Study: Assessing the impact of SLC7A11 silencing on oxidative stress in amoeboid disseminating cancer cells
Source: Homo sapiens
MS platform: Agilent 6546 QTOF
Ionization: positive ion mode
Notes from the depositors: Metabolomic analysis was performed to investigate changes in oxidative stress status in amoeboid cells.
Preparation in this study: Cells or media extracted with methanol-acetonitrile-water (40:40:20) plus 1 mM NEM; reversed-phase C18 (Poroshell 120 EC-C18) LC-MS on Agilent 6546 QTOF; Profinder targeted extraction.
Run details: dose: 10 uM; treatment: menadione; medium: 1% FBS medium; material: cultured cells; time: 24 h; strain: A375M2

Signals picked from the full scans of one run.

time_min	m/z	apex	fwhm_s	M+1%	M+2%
10.09	113.070	3.5e4	6	-	-
10.09	835.369	3.0e4	4	-	-
10.09	169.132	2.4e4	6	-	-
10.09	125.070	2.4e4	6	-	-
10.09	493.037	2.3e4	6	-	-
10.09	557.248	2.2e4	5	38	-
10.09	183.111	2.1e4	6	-	-
10.09	458.153	1.9e4	6	21	-
10.09	727.196	1.7e4	4	-	-
10.09	573.216	1.4e4	4	-	-
10.09	647.018	1.4e4	6	-	-
10.09	290.193	1.4e4	5	-	-
10.09	482.231	1.3e4	5	-	-
10.09	138.090	1.3e4	6	-	-
10.09	535.258	1.2e4	4	-	-
10.09	749.175	1.2e4	4	-	-
10.09	325.121	1.2e4	6	32	-
10.09	455.079	1.2e4	5	-	-
10.09	141.064	1.0e4	6	-	-
10.09	341.098	9.2e3	6	-	-
10.09	668.997	9.1e3	6	-	-
10.09	176.064	8.8e3	4	-	-
10.09	281.078	8.7e3	5	-	-
10.09	211.386	8.5e3	4	-	-
10.09	317.084	8.1e3	5	-	-
10.09	771.156	7.6e3	4	-	-
10.09	334.113	7.3e3	6	-	-
10.09	239.137	7.1e3	5	-	-
10.09	193.132	7.1e3	5	-	-
10.09	684.965	6.8e3	5	-	-
10.09	457.068	6.1e3	5	-	-
10.09	477.061	6.0e3	4	-	-
10.09	309.102	5.9e3	7	-	-
10.11	251.100	1.4e4	6	-	-
10.11	712.407	9.3e3	11	76	-
10.11	363.080	8.8e3	7	-	-
10.12	857.360	2.9e4	9	-	-
10.12	952.402	1.9e4	8	103	-
10.12	779.878	1.6e4	7	-	-
10.12	190.178	1.6e4	5	-	-
10.12	952.847	1.5e4	7	-	-
10.12	439.122	1.2e4	5	-	-
10.12	859.659	1.2e4	8	-	-
10.12	142.158	1.0e4	5	-	-
10.12	514.222	9.5e3	4	-	-
10.12	1074.199	7.9e3	9	-	-
10.12	859.455	7.7e3	7	86	-
10.12	905.900	7.5e3	8	-	-
10.12	1224.656	7.4e3	9	-	-
10.12	857.961	7.3e3	6	-	-
10.12	1224.230	7.1e3	7	-	-
10.12	781.966	5.6e3	9	-	-
10.14	779.697	3.0e4	7	-	-
10.14	857.264	2.6e4	7	-	-
10.14	857.564	2.3e4	8	-	-
10.14	779.788	2.3e4	7	-	-
10.14	952.514	2.1e4	7	-	-
10.14	1071.578	2.0e4	7	-	-
10.14	714.723	1.5e4	7	-	-
10.14	857.163	1.4e4	8	145	-
10.14	779.336	1.4e4	7	-	-
10.14	857.766	1.2e4	9	-	-
10.14	952.296	1.1e4	7	181	-
10.14	954.956	1.1e4	6	-	-
10.14	830.675	1.1e4	7	-	-
10.14	330.224	1.1e4	6	-	-
10.14	859.465	9.8e3	6	68	-
10.14	406.277	9.5e3	4	-	-
10.14	952.956	9.2e3	7	-	-
10.14	953.069	9.2e3	5	-	-
10.14	859.564	9.1e3	8	-	-
10.14	1071.197	8.8e3	8	124	-
10.14	955.289	8.5e3	11	-	-
10.14	955.067	8.5e3	5	-	-
10.14	781.510	8.3e3	7	-	-
10.14	952.858	8.1e3	11	-	-
10.14	830.418	8.1e3	7	91	-
10.14	1074.328	8.0e3	6	-	-
10.14	954.849	7.9e3	7	126	-
10.14	1224.363	7.9e3	8	-	-
10.14	1224.512	7.5e3	8	-	-
10.14	906.089	7.3e3	11	-	-
10.14	859.763	6.8e3	11	-	-
10.14	1071.074	6.4e3	5	-	-
10.14	1107.216	6.1e3	5	-	-
10.14	905.817	6.0e3	6	-	-
10.14	1224.084	5.8e3	4	-	-
10.16	857.464	3.2e4	8	-	-
10.16	779.514	3.1e4	7	-	-
10.16	779.605	2.7e4	7	-	-
10.16	779.424	2.4e4	7	-	-
10.16	743.426	1.7e4	10	58	-
10.16	1071.449	1.5e4	7	-	-
10.16	714.639	1.4e4	6	-	-
10.16	714.556	1.4e4	8	-	-
10.16	779.969	1.4e4	6	-	-
10.16	779.330	1.3e4	8	-	-
10.16	428.258	1.2e4	4	-	-
10.16	830.586	1.1e4	6	-	-
10.16	117.930	1.1e4	34	-	-
